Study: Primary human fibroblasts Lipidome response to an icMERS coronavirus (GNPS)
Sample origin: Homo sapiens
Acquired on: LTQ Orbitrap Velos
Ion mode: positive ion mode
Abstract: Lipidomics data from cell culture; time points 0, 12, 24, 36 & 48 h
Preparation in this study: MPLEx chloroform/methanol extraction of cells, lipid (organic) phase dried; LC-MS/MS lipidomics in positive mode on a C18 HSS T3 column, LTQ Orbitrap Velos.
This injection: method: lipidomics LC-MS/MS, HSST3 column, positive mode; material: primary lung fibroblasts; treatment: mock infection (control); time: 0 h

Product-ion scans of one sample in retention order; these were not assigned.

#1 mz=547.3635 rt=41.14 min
strong (>30%): 529.5129 530.4261
medium (5-30%): 459.5084 473.3960 487.3306 489.4576 491.3886 501.4147 511.4956 528.5875

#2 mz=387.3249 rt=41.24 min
strong (>30%): 201.1109 370.3395
medium (5-30%): 173.0540 219.1088 352.4308 369.3607
weak (<5%): 201.8196 261.1748 269.2390 331.2487

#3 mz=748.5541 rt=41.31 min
strong (>30%): 227.1170 731.6154
medium (5-30%): 255.2735 730.7065
weak (<5%): 184.0471 199.0754 227.8754 650.6917

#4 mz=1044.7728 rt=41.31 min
strong (>30%): 227.1998 255.2310

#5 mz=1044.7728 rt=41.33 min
strong (>30%): 227.1467 255.1904
medium (5-30%): 256.0988 271.2235 299.2477 359.3909 387.3896 959.7437 1027.9465
weak (<5%): 1026.8760

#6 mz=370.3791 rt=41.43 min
strong (>30%): 352.4236
medium (5-30%): 310.3120 314.3446 324.3642 325.3423 328.2871 342.3267 353.3659
weak (<5%): 258.1296 295.3300

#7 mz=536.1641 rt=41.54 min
strong (>30%): 149.0445 281.0505 299.0611 415.0356
medium (5-30%): 167.0550 221.0836 223.0630 341.0171 344.9755 359.0277

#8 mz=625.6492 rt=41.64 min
strong (>30%): 312.3636 313.3600 314.3568
weak (<5%): 314.9678 569.5432 607.5040 608.4369

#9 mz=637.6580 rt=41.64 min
strong (>30%): 163.0748 581.2407
medium (5-30%): 133.0857 184.0718 307.1116 363.1690 393.0883 451.3900 525.1860 557.1598

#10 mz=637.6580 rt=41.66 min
strong (>30%): 326.3379 581.3137
medium (5-30%): 312.3214 582.3884 619.4728
weak (<5%): 577.3817 579.5386 601.7250 620.5839 629.2878

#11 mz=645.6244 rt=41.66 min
strong (>30%): 489.2021
medium (5-30%): 133.0855 179.0145 198.1902 212.1064 241.1601 331.1413 332.1476 488.1952 541.2798

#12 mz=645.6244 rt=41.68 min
strong (>30%): 334.3293
medium (5-30%): 488.2794 489.3628 627.6306 628.5294
weak (<5%): 490.3200 533.4908 585.5139 587.4570 598.5386
